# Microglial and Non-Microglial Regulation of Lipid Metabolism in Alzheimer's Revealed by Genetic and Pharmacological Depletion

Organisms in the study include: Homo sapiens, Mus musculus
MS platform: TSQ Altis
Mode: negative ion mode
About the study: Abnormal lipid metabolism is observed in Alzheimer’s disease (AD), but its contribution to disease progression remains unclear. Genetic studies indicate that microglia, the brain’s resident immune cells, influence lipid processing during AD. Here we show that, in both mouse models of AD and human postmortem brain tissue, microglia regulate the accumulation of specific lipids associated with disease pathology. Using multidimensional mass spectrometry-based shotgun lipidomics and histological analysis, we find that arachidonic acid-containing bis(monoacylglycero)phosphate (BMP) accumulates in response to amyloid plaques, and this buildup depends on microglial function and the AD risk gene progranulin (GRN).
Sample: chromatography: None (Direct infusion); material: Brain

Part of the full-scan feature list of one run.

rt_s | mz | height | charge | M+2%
16 | 872.5 | 5.3e4 | - | -
16 | 653.6 | 5.2e4 | - | -
16 | 606.3 | 5.1e4 | - | -
16 | 908.4 | 5.0e4 | - | -
16 | 891.6 | 4.9e4 | - | -
16 | 946.8 | 4.4e4 | - | -
16 | 697.3 | 4.2e4 | - | -
16 | 831.8 | 3.8e4 | - | -
16 | 935.5 | 3.6e4 | - | -
16 | 946.0 | 3.0e4 | - | -
16 | 826.0 | 2.9e4 | - | -
17 | 716.5 | 2.3e5 | - | -
17 | 676.2 | 7.5e4 | - | -
17 | 705.8 | 7.3e4 | - | -
17 | 606.8 | 7.3e4 | - | -
17 | 799.7 | 6.3e4 | - | -
17 | 900.6 | 5.5e4 | - | -
17 | 668.0 | 5.2e4 | - | -
17 | 916.3 | 4.7e4 | - | -
17 | 998.4 | 4.6e4 | 1 | -
17 | 661.8 | 4.5e4 | - | -
17 | 681.7 | 4.2e4 | - | -
17 | 949.5 | 4.2e4 | - | -
17 | 994.9 | 3.5e4 | - | -
17 | 970.8 | 3.5e4 | - | -
17 | 997.5 | 3.4e4 | - | -
17 | 954.3 | 3.3e4 | - | -
18 | 677.1 | 7.0e4 | - | -
18 | 619.4 | 6.5e4 | - | -
18 | 646.2 | 5.7e4 | - | -
18 | 662.2 | 5.2e4 | - | -
18 | 655.6 | 4.4e4 | - | -
18 | 895.6 | 4.2e4 | - | -
18 | 927.8 | 3.7e4 | - | -
18 | 995.4 | 3.6e4 | - | -
18 | 853.7 | 3.6e4 | - | -
18 | 898.9 | 3.4e4 | - | -
18 | 897.1 | 3.3e4 | - | -
18 | 937.7 | 3.2e4 | - | -
18 | 784.5 | 1.2e5 | - | -
18 | 800.6 | 8.2e4 | - | -
18 | 825.2 | 7.0e4 | - | -
18 | 664.9 | 6.2e4 | - | -
18 | 610.6 | 5.7e4 | - | -
18 | 631.5 | 5.5e4 | - | -
18 | 651.3 | 5.1e4 | - | -
18 | 611.5 | 5.1e4 | - | -
18 | 919.7 | 4.7e4 | - | -
18 | 917.9 | 4.5e4 | - | -
18 | 713.6 | 4.0e4 | - | -
19 | 810.5 | 2.0e5 | - | -
19 | 704.5 | 6.5e4 | - | -
19 | 683.8 | 6.4e4 | - | -
19 | 707.8 | 6.3e4 | - | -
19 | 698.3 | 5.6e4 | - | -
19 | 904.6 | 5.5e4 | 1 | -
19 | 902.6 | 5.1e4 | - | -
19 | 668.4 | 4.5e4 | - | -
19 | 642.7 | 4.5e4 | - | -
19 | 901.5 | 4.4e4 | - | -
19 | 894.7 | 3.6e4 | - | -
19 | 892.9 | 3.3e4 | - | -
19 | 981.9 | 3.2e4 | - | -
20 | 787.7 | 7.8e4 | - | -
20 | 830.1 | 7.6e4 | - | -
20 | 628.0 | 6.0e4 | - | -
20 | 629.5 | 5.9e4 | - | -
20 | 656.0 | 5.2e4 | - | -
20 | 616.3 | 4.5e4 | - | -
20 | 925.7 | 4.3e4 | - | -
20 | 612.6 | 4.3e4 | - | -
20 | 935.2 | 4.3e4 | - | -
20 | 633.8 | 3.9e4 | - | -
20 | 922.8 | 3.8e4 | - | -
20 | 968.4 | 3.2e4 | - | -
21 | 670.0 | 7.2e4 | - | -
21 | 619.1 | 7.0e4 | - | -
21 | 623.9 | 5.2e4 | - | -
21 | 641.3 | 5.1e4 | - | -
21 | 962.6 | 4.9e4 | - | -
21 | 873.5 | 4.7e4 | - | -
21 | 896.5 | 4.4e4 | - | -
21 | 952.8 | 3.5e4 | - | -
21 | 991.4 | 3.3e4 | - | -
21 | 640.4 | 3.2e4 | - | -
21 | 986.2 | 3.2e4 | 1 | -
22 | 771.6 | 1.1e5 | - | -
22 | 639.1 | 5.7e4 | - | -
22 | 667.5 | 5.1e4 | - | -
22 | 715.3 | 4.9e4 | - | -
22 | 736.1 | 4.7e4 | - | -
22 | 847.3 | 4.1e4 | - | -
22 | 944.3 | 4.1e4 | - | -
22 | 874.0 | 3.9e4 | - | -
22 | 649.4 | 3.8e4 | - | -
22 | 989.7 | 3.7e4 | - | -
22 | 943.6 | 3.1e4 | - | -
22 | 956.9 | 3.0e4 | - | -
22 | 733.3 | 9.2e4 | - | -
22 | 678.9 | 8.3e4 | - | -
